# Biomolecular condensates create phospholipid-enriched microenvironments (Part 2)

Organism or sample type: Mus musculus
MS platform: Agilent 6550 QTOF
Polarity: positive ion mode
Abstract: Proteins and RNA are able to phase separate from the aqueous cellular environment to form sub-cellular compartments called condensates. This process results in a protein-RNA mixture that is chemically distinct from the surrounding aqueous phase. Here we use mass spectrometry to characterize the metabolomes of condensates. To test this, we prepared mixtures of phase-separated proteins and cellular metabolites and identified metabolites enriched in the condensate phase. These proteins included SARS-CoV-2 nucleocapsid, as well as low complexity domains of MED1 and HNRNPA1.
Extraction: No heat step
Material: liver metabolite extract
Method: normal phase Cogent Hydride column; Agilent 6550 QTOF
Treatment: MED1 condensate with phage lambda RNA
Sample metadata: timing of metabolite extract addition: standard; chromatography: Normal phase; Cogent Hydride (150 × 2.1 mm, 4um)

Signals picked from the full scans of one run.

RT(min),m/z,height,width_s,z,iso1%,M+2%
26.71,401.2,3.2e3,7,-,-,-
26.71,231.1,3.1e3,8,-,-,-
26.71,473.3,2.9e3,6,-,-,-
26.71,327.3,2.9e3,7,-,-,-
26.71,302.0,2.1e3,5,-,-,-
26.71,399.3,2.0e3,5,-,-,-
26.72,119.1,1.9e4,37,-,-,-
26.72,384.0,1.1e4,22,-,-,-
26.72,153.1,1.1e4,8,-,-,-
26.72,192.1,9.6e3,13,-,-,-
26.72,128.1,7.7e3,8,-,-,-
26.72,180.1,7.0e3,6,-,-,-
26.72,85.1,7.0e3,9,-,-,-
26.72,191.1,5.5e3,10,-,-,-
26.72,421.3,4.5e3,10,-,-,-
26.72,337.2,3.2e3,4,-,-,-
26.72,341.3,2.9e3,7,-,-,-
26.72,225.2,2.7e3,6,-,-,-
26.72,230.2,2.5e3,5,-,-,-
26.72,723.0,2.4e3,5,-,-,-
26.72,327.3,2.3e3,5,-,-,-
26.74,699.1,2.7e4,14,1,27,25
26.74,259.1,8.1e3,8,-,-,-
26.74,301.2,4.3e3,19,-,-,-
26.74,357.3,4.2e3,7,-,-,-
26.74,269.2,4.1e3,8,-,-,-
26.74,235.1,3.9e3,8,-,-,-
26.74,1051.1,3.8e3,5,-,-,-
26.74,385.3,3.4e3,9,-,-,-
26.74,383.3,3.2e3,7,-,-,-
26.74,369.3,3.1e3,5,-,-,-
26.74,355.3,3.1e3,7,-,-,-
26.74,245.2,3.0e3,7,-,-,-
26.74,399.3,2.9e3,6,-,-,-
26.74,411.4,2.2e3,7,-,-,-
26.76,247.1,1.5e4,11,-,-,-
26.76,462.1,1.4e4,5,-,-,-
26.76,1029.1,8.2e3,11,1,39,-
26.76,721.0,7.3e3,12,1,29,-
26.76,369.2,6.5e3,9,-,-,-
26.76,187.1,5.9e3,7,-,-,-
26.76,433.2,5.5e3,5,-,-,-
26.76,329.2,4.2e3,8,-,-,-
26.76,349.0,4.1e3,8,-,-,-
26.76,343.3,3.5e3,6,-,-,-
26.76,371.2,3.2e3,9,-,-,-
26.77,350.2,2.4e4,8,-,-,-
26.77,283.3,5.8e3,9,-,-,-
26.77,1013.1,5.5e3,6,-,-,-
26.77,675.1,5.3e3,6,-,-,-
26.77,363.3,3.3e3,8,-,-,-
26.79,683.1,1.5e4,18,1,30,-
26.79,201.1,5.1e3,9,-,-,-
26.81,449.3,1.5e4,20,1,35,-
26.81,991.1,1.4e4,16,1,41,-
26.84,283.3,7.7e3,4,-,-,-
26.87,662.1,1.6e4,25,-,-,-
26.87,663.1,1.3e4,19,-,-,-
26.87,46.1,1.2e4,18,-,-,-
26.94,975.2,1.1e4,15,-,-,-
26.99,222.1,2.3e4,107,-,-,-
26.99,121.1,1.2e4,24,-,-,-
27.02,241.2,1.2e4,22,-,-,-
27.12,306.1,1.3e4,19,-,-,-
27.12,269.2,1.3e4,23,-,-,-
27.14,203.1,1.4e4,32,-,-,-
27.15,227.2,1.4e4,27,-,-,-
27.17,204.1,1.5e4,35,-,-,-
27.19,255.2,1.5e4,34,-,-,-
27.19,310.1,1.4e4,8,-,-,-
27.25,968.1,1.8e4,50,-,-,-
27.29,420.3,1.5e4,32,-,-,-
27.39,317.1,1.7e4,53,-,-,-
27.42,190.1,1.5e4,42,-,-,-
27.53,638.1,1.6e4,50,-,-,-
27.55,149.0,2.1e4,76,-,-,-
27.55,239.1,1.8e4,53,-,-,-
27.57,325.2,1.6e4,51,-,-,-
27.67,317.1,3.0e4,56,-,-,-
27.82,317.1,3.1e4,13,-,-,-
27.85,239.1,1.9e4,16,-,-,-
27.93,317.1,3.0e4,8,-,-,-
28.16,638.1,1.8e4,29,-,-,-
28.23,149.0,1.8e4,15,-,-,-
28.63,638.1,1.8e4,20,-,-,-
28.69,149.0,2.0e4,15,-,-,-
